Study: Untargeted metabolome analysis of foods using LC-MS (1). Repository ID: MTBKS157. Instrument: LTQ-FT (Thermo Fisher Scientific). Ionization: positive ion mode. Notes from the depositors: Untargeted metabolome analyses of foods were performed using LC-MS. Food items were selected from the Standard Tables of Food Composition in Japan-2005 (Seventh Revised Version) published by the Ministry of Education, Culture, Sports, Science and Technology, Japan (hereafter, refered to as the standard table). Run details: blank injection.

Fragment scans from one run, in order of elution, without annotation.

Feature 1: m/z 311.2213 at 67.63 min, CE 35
Product m/z	298.3193	292.9068	270.1425	251.3031	250.2784	236.9310	213.2006	164.9617	142.9600
RelativeIntensity	260	999	133	112	109	117	153	224	77

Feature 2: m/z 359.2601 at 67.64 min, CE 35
Product m/z	349.8317	341.2224	323.3402	315.1112	313.1904	310.2341	247.2097	228.7682	207.1412	201.0270
RelativeIntensity	17	999	102	29	33	40	49	18	21	18

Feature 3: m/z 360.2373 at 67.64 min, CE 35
Product m/z	342.9870	342.2604	324.6637	311.0858	306.7971	249.1049	231.0715	193.1291	179.0414	154.8653
RelativeIntensity	594	999	427	255	189	317	201	214	183	217

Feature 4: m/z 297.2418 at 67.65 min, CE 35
Product m/z	279.2132	261.2369	256.1288	253.2946	251.2267	239.2050	237.1339	211.1145	188.9347	170.9209
RelativeIntensity	999	91	36	41	37	71	58	38	41	35

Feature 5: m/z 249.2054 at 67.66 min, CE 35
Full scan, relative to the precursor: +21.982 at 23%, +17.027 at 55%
Product m/z	230.9851	221.0367	209.1226	193.2493	190.9958	172.8982	150.9096	114.9041	100.8543
RelativeIntensity	184	20	11	34	15	999	12	271	62

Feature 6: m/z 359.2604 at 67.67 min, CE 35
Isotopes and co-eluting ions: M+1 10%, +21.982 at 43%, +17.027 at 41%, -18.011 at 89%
Product m/z	343.1747	341.2014	323.3099	313.3559	310.2410	295.9510	275.0505	265.3057	251.2635	247.2112
RelativeIntensity	24	999	137	32	62	24	38	36	63	88

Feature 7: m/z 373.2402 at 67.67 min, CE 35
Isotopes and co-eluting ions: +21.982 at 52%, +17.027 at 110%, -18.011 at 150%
Product m/z	355.5981	354.9772	342.4340	337.2443	293.3982	279.3747	261.3112	167.3626
RelativeIntensity	66	999	227	339	183	384	449	180

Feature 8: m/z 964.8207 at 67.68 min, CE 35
Product m/z	909.9964	818.7692	782.9106	760.2955	751.2904
RelativeIntensity	999	852	566	736	203

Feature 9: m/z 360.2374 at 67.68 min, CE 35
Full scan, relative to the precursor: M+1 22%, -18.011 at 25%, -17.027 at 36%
Product m/z	343.1445	342.2206	329.2761	324.8797	289.0974	249.1765	237.1552	223.1499	217.2732	138.8781
RelativeIntensity	696	999	243	369	249	154	198	127	84	87

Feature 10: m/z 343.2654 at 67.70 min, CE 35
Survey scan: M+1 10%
Product m/z	325.2232	323.0143	312.1776	307.1302	294.2203	283.3026	255.2392	172.9930	160.9082	110.8739
RelativeIntensity	999	11	12	17	18	13	13	11	16	11

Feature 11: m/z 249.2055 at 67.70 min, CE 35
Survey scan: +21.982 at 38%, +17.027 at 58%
Product m/z	231.0481	227.9925	221.1952	193.0146	191.0934	189.1346	175.0046	172.8919	150.9878	116.8629
RelativeIntensity	195	24	24	18	33	45	47	999	18	123

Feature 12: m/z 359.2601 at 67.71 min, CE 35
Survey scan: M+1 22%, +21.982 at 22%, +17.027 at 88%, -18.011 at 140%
Product m/z	342.1075	341.1866	324.9158	317.9269	312.9408	299.9954	285.2122	283.2643	273.0840	251.1450
RelativeIntensity	73	999	65	62	74	51	34	40	42	75

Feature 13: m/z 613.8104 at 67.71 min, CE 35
Product m/z	597.3864	596.3060	595.2389	577.4891	572.2647	567.7277	543.0312	303.3591	228.7443	213.2263
RelativeIntensity	763	999	362	481	263	529	254	393	551	510

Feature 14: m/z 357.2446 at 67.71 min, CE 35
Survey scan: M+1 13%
Product m/z	339.2833	316.0628	283.2039	259.1927	227.1602	213.2509	203.2305	133.0648
RelativeIntensity	999	13	57	59	35	64	49	37

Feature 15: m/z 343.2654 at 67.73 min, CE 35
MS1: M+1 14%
Product m/z	325.3116	320.1364	307.2247	247.0952	240.2587	182.9894
RelativeIntensity	999	12	43	18	11	10

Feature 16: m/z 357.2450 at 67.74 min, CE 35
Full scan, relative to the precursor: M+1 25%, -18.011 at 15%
Product m/z	339.1949	326.1154	321.3665	263.3090	245.2801	241.2642	227.2124
RelativeIntensity	999	12	107	22	44	24	13

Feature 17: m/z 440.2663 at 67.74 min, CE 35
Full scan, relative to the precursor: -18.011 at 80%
Product m/z	421.7936	404.7648	367.0665	339.7464	242.9747	227.0848	221.1021	212.9565	208.9191	193.0706
RelativeIntensity	999	296	385	200	202	220	175	132	175	192

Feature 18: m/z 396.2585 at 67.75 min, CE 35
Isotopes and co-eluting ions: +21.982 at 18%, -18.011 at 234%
Product m/z	379.3662	378.1577	360.6854	351.3662	349.9999	326.1933	322.1949	255.0840	205.2121	192.8877
RelativeIntensity	301	999	49	116	315	95	220	94	214	63

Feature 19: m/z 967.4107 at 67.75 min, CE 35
Product m/z	718.9081	627.3699	490.3950
RelativeIntensity	137	999	901

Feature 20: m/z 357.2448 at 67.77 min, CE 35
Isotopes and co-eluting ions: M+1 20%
Product m/z	339.2319	321.1091	307.8727	263.3184	227.1774	203.0780	173.2106	170.9420	135.1270	126.9908
RelativeIntensity	999	37	16	70	26	23	15	33	17	21

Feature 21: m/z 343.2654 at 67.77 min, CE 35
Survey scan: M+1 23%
Product m/z	325.2672	315.2557	307.1427	287.0269	284.9105	269.2386	255.1772	240.0340	167.0340	160.9490
RelativeIntensity	999	13	48	15	11	15	11	13	16	19

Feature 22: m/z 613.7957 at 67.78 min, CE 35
Product m/z	605.1749	596.4644	595.4969	571.3445	570.1083	567.3887	553.7339	527.4067	409.3716	367.2872
RelativeIntensity	463	999	554	283	258	424	208	366	419	208

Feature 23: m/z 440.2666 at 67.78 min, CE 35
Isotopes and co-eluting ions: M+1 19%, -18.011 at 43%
Product m/z	421.8474	419.0512	405.0251	384.3157	380.4182	353.0779	271.0129	233.0718	213.0660	201.1371
RelativeIntensity	917	778	905	999	177	269	308	596	225	999

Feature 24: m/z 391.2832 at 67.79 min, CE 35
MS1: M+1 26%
Product m/z	375.3863	374.2936	333.9824	280.0501	278.8940	262.1069	251.1326	150.9922	150.0584	149.0114
RelativeIntensity	138	252	116	420	171	179	128	125	688	999

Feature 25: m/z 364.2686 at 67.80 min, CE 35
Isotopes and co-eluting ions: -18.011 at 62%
Product m/z	355.3976	347.1878	346.2166	328.8741	328.1519	323.0554	322.1645	315.3697	310.2859	225.0287
RelativeIntensity	201	145	999	199	301	224	183	162	231	150

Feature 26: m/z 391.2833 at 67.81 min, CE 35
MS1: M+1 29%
Product m/z	375.4284	374.2034	360.9006	343.1236	341.3934	280.1714	167.9079	166.8349	150.0283	149.0540
RelativeIntensity	336	889	235	820	276	594	659	688	568	999

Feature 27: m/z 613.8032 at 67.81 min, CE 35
Product m/z	595.4066	592.7170	585.8233	577.4839	507.9368	455.3052	367.7240
RelativeIntensity	999	192	368	455	111	126	117

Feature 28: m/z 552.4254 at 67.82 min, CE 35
Product m/z	535.0482	517.2799	509.5206	393.2377
RelativeIntensity	950	722	999	501

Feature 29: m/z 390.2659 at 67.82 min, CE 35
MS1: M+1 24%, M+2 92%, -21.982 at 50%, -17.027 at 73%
Product m/z	373.1366	355.2818	354.1360	352.2348	341.4109	299.1846	272.8330	182.9347	113.0279
RelativeIntensity	50	294	132	185	999	205	103	45	92

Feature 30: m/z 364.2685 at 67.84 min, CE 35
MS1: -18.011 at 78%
Product m/z	347.0540	346.2159	333.2675	328.8331	226.9438	211.0970	165.2120	134.8821	132.1491	130.8810
RelativeIntensity	126	999	340	136	120	121	128	331	127	129

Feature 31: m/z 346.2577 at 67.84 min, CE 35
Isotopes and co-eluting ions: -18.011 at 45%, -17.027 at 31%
Product m/z	328.9857	328.3425	311.1470	293.2002	275.1835	261.9855	211.1487	183.1825	179.1586	163.0818
RelativeIntensity	900	999	477	388	154	302	362	231	253	614

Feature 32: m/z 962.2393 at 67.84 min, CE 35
Product m/z	898.0257	746.0201	507.3015
RelativeIntensity	261	280	999

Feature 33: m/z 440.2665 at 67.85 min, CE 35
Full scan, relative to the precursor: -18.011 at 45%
Product m/z	423.3529	422.3729	421.2791	412.8825	405.0611	394.1534	387.1956	385.1323	166.9380	142.9964
RelativeIntensity	280	999	855	219	280	242	285	359	478	206

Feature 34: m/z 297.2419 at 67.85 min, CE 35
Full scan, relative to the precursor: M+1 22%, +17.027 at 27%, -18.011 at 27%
Product m/z	279.2164	269.2117	261.1872	256.2726	251.2735	239.2050	198.9583	197.1531	183.0113	110.9826
RelativeIntensity	999	58	36	51	56	77	31	131	28	24

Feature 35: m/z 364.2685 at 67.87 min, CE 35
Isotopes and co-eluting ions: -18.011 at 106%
Product m/z	346.2631	328.8132	323.8782	321.2661	318.9507	313.1017	272.2843	189.0015	138.9635	109.1217
RelativeIntensity	809	598	548	999	245	246	256	424	356	272

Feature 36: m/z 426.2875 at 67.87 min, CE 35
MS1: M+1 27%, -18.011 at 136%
Product m/z	409.2498	408.1970	407.4082	390.4128	385.9724	385.2107	377.2059	359.0627	350.7041	206.2616
RelativeIntensity	312	999	95	187	233	167	122	108	151	194

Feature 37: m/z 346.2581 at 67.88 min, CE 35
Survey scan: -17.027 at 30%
Product m/z	328.6518	311.0538	297.1384	293.2557	285.9008	250.9062	235.1862	192.9328	187.0956	152.9471
RelativeIntensity	284	919	304	328	254	229	999	521	229	290

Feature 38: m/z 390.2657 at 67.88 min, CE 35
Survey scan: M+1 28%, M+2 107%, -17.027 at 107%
Product m/z	373.0791	372.2511	359.0721	355.1369	341.2335	337.1668	333.2750	275.0385	207.1267	125.8755
RelativeIntensity	432	94	186	890	999	69	66	67	84	73

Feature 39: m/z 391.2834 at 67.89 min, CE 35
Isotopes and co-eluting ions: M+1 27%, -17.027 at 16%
Product m/z	375.1987	374.1098	351.1234	343.1559	280.0438	279.0301	225.1888	166.8289	149.9679	149.0308
RelativeIntensity	393	542	167	510	390	297	205	130	365	999

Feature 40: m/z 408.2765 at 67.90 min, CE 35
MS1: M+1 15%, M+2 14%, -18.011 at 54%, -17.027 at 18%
Product m/z	391.2816	390.4752	372.7257	337.3123	323.2679	308.2787	229.0637	183.0585	161.0294
RelativeIntensity	230	999	88	330	105	180	72	199	209

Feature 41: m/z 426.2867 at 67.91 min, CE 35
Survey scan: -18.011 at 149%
Product m/z	411.1197	408.2826	404.8575	366.0692	336.0849	271.2245	268.9679	229.1375	177.0621	145.0389
RelativeIntensity	198	999	125	180	89	88	124	123	117	113

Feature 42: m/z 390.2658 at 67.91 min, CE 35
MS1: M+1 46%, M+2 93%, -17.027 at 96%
Product m/z	373.2157	359.4036	355.0619	341.3051	332.2683	290.3416	254.8608	243.9146	205.0164	175.1453
RelativeIntensity	304	44	725	999	48	61	73	98	41	53

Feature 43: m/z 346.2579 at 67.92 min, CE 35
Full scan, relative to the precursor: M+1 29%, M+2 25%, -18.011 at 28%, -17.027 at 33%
Product m/z	329.2108	328.1750	311.1459	310.3578	304.7813	293.1703	275.3262	253.3001	225.2359	197.2034
RelativeIntensity	231	999	330	292	263	209	487	294	644	186

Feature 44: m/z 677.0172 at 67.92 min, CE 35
Product m/z	668.8793	657.8392	630.7990	607.4149	481.2166	466.3095	365.9235	359.3997
RelativeIntensity	976	999	172	576	732	218	381	195

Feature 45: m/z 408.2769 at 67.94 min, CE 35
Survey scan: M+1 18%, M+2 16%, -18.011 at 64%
Product m/z	391.3725	373.0150	367.1811	358.6603	347.1922	341.3501	298.2998	256.7260	147.0342	137.0708
RelativeIntensity	999	159	368	491	192	266	170	160	302	256

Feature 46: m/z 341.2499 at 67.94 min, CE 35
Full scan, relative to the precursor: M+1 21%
Product m/z	323.3478	307.3020	305.1885	295.1478	285.2734	247.3026	203.1603	161.0305	135.0673	109.0169
RelativeIntensity	999	15	36	15	12	69	13	17	31	15

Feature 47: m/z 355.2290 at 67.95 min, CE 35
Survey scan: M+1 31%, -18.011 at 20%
Product m/z	337.3253	313.9019	309.2465	283.2101	281.2285	243.2713	212.9732	206.9928	171.0668	135.0581
RelativeIntensity	999	269	28	23	23	40	25	49	21	44

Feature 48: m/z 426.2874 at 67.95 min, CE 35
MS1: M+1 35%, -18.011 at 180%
Product m/z	417.1618	407.9302	380.0327	357.3768	342.9341	282.3167	225.1201	209.0503	153.9968
RelativeIntensity	625	727	122	177	999	145	89	158	125

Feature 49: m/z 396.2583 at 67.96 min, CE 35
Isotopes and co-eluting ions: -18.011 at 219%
Product m/z	387.3740	377.9763	364.8858	326.2529	296.2492	157.0177
RelativeIntensity	330	999	188	106	556	234

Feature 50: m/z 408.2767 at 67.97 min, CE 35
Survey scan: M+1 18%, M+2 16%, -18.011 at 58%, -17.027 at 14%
Product m/z	406.4388	399.6647	393.2567	391.2404	373.1980	355.0722	337.1178	285.2268	177.1413
RelativeIntensity	263	320	377	647	999	633	175	189	225

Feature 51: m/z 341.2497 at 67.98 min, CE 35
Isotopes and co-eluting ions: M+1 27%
Product m/z	323.3851	305.3005	295.2003	252.8998	247.1959	244.9644	213.2578	191.0161	177.1946	143.0530
RelativeIntensity	999	19	19	22	56	18	23	18	17	19

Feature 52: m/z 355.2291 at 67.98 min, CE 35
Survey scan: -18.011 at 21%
Product m/z	337.2519	327.1757	319.1567	313.8739	295.3087	266.9349	261.2520	203.2143	130.9583
RelativeIntensity	999	13	23	589	25	47	17	13	18

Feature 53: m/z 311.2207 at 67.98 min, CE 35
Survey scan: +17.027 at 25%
Product m/z	293.1735	290.9004	275.3287	265.1999	211.2199	209.2305	191.1059	187.2223	156.9394	148.9144
RelativeIntensity	999	35	75	44	23	23	20	22	34	51

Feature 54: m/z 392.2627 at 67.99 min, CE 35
Product m/z	374.3780	360.8800	347.8360	343.3283	292.2149	279.9630	193.0264	167.8406	166.8433	148.9083
RelativeIntensity	793	424	333	419	507	872	360	596	332	999

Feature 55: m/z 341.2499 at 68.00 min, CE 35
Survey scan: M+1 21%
Product m/z	323.2903	305.0970	267.1858	217.0770	211.1414	194.9758	188.9353	161.0782	135.0635	121.0952
RelativeIntensity	999	26	23	25	21	26	32	34	41	62

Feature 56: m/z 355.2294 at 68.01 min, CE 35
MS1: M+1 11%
Product m/z	337.2930	319.3047	313.8397	309.3819	297.3349	268.7003	267.3022	207.2117	183.0698	130.9795
RelativeIntensity	999	60	325	28	40	26	33	63	34	36

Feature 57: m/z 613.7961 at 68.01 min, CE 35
Product m/z	443.0140
RelativeIntensity	999

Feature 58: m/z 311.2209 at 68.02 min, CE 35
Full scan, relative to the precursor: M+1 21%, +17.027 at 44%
Product m/z	293.1850	275.3201	270.2499	269.0159	267.2448	265.0971	225.1408	212.8345	181.0763	155.1533
RelativeIntensity	999	122	58	58	41	36	31	32	38	27

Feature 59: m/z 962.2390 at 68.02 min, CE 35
Product m/z	903.3251
RelativeIntensity	999

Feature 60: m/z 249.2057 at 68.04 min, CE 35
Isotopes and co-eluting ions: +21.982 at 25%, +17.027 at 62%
Product m/z	231.1672	221.1874	193.1266	174.8869	173.0284	134.8792	133.0887	117.0084	114.8993	100.8988
RelativeIntensity	151	30	28	154	999	28	19	80	332	38

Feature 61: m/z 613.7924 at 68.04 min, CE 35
Product m/z	613.7839	595.1487	590.3276	578.5859	573.5428	569.3128	568.5032	541.3464	452.4092	294.2346
RelativeIntensity	334	999	221	199	521	630	783	178	182	254

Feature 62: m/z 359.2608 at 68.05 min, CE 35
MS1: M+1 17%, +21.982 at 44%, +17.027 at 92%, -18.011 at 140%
Product m/z	341.3057	327.2397	323.3574	315.9473	309.8775	305.2926	273.2046	270.2891	265.2480	251.2527
RelativeIntensity	999	57	123	77	128	52	31	53	107	146

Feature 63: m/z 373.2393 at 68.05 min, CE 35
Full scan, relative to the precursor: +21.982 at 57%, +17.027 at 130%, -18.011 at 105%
Product m/z	355.2871	323.9354	311.3775	280.9360	279.2998	265.2979	261.3265	255.1632	173.0680	147.1178
RelativeIntensity	999	69	95	80	176	169	74	123	77	72

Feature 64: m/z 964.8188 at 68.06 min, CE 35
Product m/z	948.0159	945.3547	910.2064	712.2977	702.4071	618.6627	549.8831	338.9590	333.0958
RelativeIntensity	999	440	350	356	319	134	106	320	326

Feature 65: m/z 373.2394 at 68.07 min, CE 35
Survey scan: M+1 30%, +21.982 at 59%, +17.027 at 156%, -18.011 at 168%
Product m/z	356.3529	355.2260	341.8229	339.0482	313.3186	272.2151	268.7742	265.1019	238.9912	168.9565
RelativeIntensity	52	999	62	118	53	87	53	110	54	110

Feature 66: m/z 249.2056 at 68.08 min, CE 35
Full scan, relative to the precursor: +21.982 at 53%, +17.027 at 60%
Product m/z	232.1163	230.9279	193.0767	175.1223	172.8420	162.9473	134.8646	116.9356	109.0014	81.0261
RelativeIntensity	17	99	55	46	999	10	18	75	14	10

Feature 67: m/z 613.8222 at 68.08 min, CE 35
Product m/z	599.0615	597.2635	596.1268	595.3912	425.5154	420.0097
RelativeIntensity	488	263	533	951	403	999

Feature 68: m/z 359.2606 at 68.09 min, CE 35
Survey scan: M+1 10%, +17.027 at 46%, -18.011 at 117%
Product m/z	342.1932	341.2282	315.2517	313.0801	297.3323	295.9426	286.2614	283.1682	276.3138	233.1378
RelativeIntensity	23	999	27	21	43	20	18	33	16	21

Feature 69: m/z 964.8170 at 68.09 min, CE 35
Product m/z	917.8508	765.5151	602.2675	518.1392	358.1526	341.9708
RelativeIntensity	999	655	842	791	684	266

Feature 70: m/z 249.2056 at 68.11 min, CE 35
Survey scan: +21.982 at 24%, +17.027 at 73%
Product m/z	230.9718	208.9405	175.0108	172.9047	150.9331	132.9016	116.9956	114.8424	108.9644	100.8953
RelativeIntensity	75	33	60	999	22	26	51	249	23	48

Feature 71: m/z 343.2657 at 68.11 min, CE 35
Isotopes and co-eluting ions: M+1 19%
Product m/z	325.2570	313.3540	286.8378	238.9864	193.0147
RelativeIntensity	999	11	20	10	13

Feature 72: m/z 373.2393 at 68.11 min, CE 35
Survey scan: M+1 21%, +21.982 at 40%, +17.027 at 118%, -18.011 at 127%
Product m/z	355.3419	343.2897	341.6659	295.2263	291.9436	284.9299	281.2304	279.3195	267.1717	211.1315
RelativeIntensity	999	96	99	162	101	206	155	126	82	133

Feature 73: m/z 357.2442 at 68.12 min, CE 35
Product m/z	340.3226	339.2882	321.2262	315.7913	311.2170	269.0665	263.1976	245.1306	241.2206	239.0225
RelativeIntensity	22	999	93	40	25	20	21	46	34	14

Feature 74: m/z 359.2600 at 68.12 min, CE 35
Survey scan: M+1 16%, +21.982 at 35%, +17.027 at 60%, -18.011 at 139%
Product m/z	341.3184	337.8188	327.0948	324.3344	323.2777	315.0690	291.9806	279.1715	251.2965	154.0619
RelativeIntensity	999	49	18	20	170	32	21	31	35	25

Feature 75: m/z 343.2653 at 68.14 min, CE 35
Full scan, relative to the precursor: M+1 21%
Product m/z	326.2559	325.2419	308.2474	307.2131
RelativeIntensity	13	999	15	22

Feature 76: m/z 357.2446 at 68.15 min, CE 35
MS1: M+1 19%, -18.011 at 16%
Product m/z	339.2953	326.2229	321.3006	315.9367	308.7957	303.3195	265.1859	241.1222	222.0094	167.8754
RelativeIntensity	999	14	66	32	31	25	14	16	19	16

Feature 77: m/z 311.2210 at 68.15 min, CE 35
Product m/z	293.2576	290.9509	275.2426	270.1597	265.1917	253.2157	251.2953	210.9615	189.0692	181.1623
RelativeIntensity	999	34	172	61	40	138	69	30	38	48

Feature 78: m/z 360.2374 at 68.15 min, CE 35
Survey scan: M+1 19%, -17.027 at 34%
Product m/z	342.2819	341.3988	307.1727	293.2354	289.2990	275.2177	251.2822	243.2649	231.2600	193.1513
RelativeIntensity	999	97	140	85	368	139	151	74	93	87

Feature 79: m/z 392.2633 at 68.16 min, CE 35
Product m/z	375.0598	374.2740	343.0437	324.6940	280.0994	261.7050	167.0813	165.0431	150.0239	148.9769
RelativeIntensity	396	308	407	168	433	282	382	153	497	999

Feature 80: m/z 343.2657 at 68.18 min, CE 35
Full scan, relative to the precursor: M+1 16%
Product m/z	326.3300	325.3012	312.2711	307.3273	301.1992	297.1481	262.7341	249.2277	136.9956	131.1685
RelativeIntensity	12	999	11	104	18	35	23	12	12	13

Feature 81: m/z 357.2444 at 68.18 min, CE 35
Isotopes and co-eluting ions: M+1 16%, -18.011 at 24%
Product m/z	339.3148	320.8546	315.7285	311.1561	308.2893	296.1076	283.3009	269.1869	263.2418	243.2935
RelativeIntensity	999	69	18	21	12	19	12	18	25	15

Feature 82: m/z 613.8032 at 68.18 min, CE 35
Product m/z	596.3201	595.4507	568.9194	454.9531	421.2283	324.1638	312.8881	287.3355	263.8680
RelativeIntensity	62	90	184	173	102	999	105	89	54

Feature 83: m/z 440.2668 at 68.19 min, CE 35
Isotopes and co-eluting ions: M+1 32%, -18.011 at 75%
Product m/z	375.9282	303.2345	295.0230	283.2841	259.2248	155.1357
RelativeIntensity	393	263	340	999	869	210

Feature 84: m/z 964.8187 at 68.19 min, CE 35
Product m/z	923.9119	848.2504	603.8350
RelativeIntensity	999	227	79

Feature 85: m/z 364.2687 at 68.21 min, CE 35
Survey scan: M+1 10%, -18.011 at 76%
Product m/z	355.1212	346.0234	329.0458	287.1417	279.0934	261.2408	259.0479	183.0238	133.0629	112.8708
RelativeIntensity	587	586	238	999	473	223	363	246	602	202

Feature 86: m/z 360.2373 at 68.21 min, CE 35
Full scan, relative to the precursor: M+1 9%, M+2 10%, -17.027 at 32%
Product m/z	344.7209	342.9944	342.0820	325.1826	288.9126	243.9334	210.9750	204.0936	184.8354	88.9703
RelativeIntensity	572	346	467	999	250	101	215	101	184	235

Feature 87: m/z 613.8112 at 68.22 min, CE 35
Product m/z	596.6451	595.4936	577.2072	559.7531	554.4374	481.8192	471.2261	444.4077	355.3832	213.9879
RelativeIntensity	331	943	999	519	217	462	212	522	919	351

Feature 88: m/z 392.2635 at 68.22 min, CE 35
Product m/z	374.9525	371.3868	357.1511	351.2555	343.4147	279.9937	279.1052	237.2869	149.9890	148.9755
RelativeIntensity	189	340	219	291	217	196	176	281	954	999

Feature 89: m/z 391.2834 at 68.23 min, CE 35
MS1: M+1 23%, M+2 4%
Product m/z	374.8691	343.3942	279.9669	279.0723	261.0280	177.0443	167.9500	150.0696	148.9369	126.9818
RelativeIntensity	360	288	463	408	202	212	218	699	999	191

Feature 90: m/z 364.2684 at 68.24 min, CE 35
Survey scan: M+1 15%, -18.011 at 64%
Product m/z	347.1052	346.2871	329.0144	327.6721	287.3076	277.0088	265.0991	241.1060	151.9302	138.9326
RelativeIntensity	469	999	393	481	837	311	136	199	133	215

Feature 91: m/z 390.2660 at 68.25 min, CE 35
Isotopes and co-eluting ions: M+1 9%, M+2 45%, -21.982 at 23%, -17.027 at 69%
Product m/z	373.0746	372.1927	371.4214	359.3374	355.1965	349.1068	341.3612	337.2296	260.7940	249.1126
RelativeIntensity	195	98	63	102	822	71	999	139	65	49

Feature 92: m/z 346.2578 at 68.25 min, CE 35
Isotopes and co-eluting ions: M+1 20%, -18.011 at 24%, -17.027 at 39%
Product m/z	329.2097	328.0537	310.1957	293.1290	275.3102	249.1349	237.2538	235.2751	191.0933	136.9136
RelativeIntensity	412	894	391	611	999	369	269	264	397	338

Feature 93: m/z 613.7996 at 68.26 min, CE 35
Product m/z	604.8463	595.2994	580.3321	575.4321	564.2153	511.0291	469.0334	348.1083	287.8320	226.9304
RelativeIntensity	299	999	174	472	489	420	195	242	199	305

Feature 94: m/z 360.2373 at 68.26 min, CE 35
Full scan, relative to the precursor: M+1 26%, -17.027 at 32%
Product m/z	343.0023	342.1597	324.7711	311.0805	306.7000	303.1662	289.1464	255.1702	193.0893	151.1568
RelativeIntensity	589	999	450	156	180	125	152	159	220	125

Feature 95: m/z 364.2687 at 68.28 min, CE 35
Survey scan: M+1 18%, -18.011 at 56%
Product m/z	347.1338	346.3012	340.7611	335.0542	329.1649	315.0223	295.2363	287.1058	223.0819	123.1064
RelativeIntensity	254	999	191	216	191	128	447	358	180	166

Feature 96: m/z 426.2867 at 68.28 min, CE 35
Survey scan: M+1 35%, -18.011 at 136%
Product m/z	409.2529	408.2574	385.0875	377.2707	367.2600	340.1505	337.3750	283.0800	282.0309	215.1090
RelativeIntensity	439	999	703	301	449	149	188	254	236	448

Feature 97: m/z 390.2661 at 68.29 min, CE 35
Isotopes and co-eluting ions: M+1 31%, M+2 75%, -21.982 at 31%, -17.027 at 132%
Product m/z	373.0533	372.1937	359.1006	355.1625	345.6689	341.2732	337.7917	323.2024	318.1391	222.2536
RelativeIntensity	295	192	329	527	63	999	70	60	76	63

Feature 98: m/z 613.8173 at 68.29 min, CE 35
Product m/z	587.9554	574.3320	540.3879	529.4641	523.1703	491.6606	433.4752	425.7858	314.3408
RelativeIntensity	386	999	405	533	515	354	312	353	203

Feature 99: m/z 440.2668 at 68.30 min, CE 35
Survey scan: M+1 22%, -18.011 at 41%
Product m/z	423.3455	422.2398	404.4548	395.4373	286.2311	157.1451
RelativeIntensity	122	999	573	151	127	60

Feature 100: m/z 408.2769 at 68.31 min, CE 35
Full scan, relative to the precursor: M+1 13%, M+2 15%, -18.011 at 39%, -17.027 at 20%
Product m/z	402.7292	391.4015	390.6768	390.0296	367.0952	359.2108	355.1275	341.4170	285.1868	276.1302
RelativeIntensity	181	223	882	999	636	184	439	441	243	204
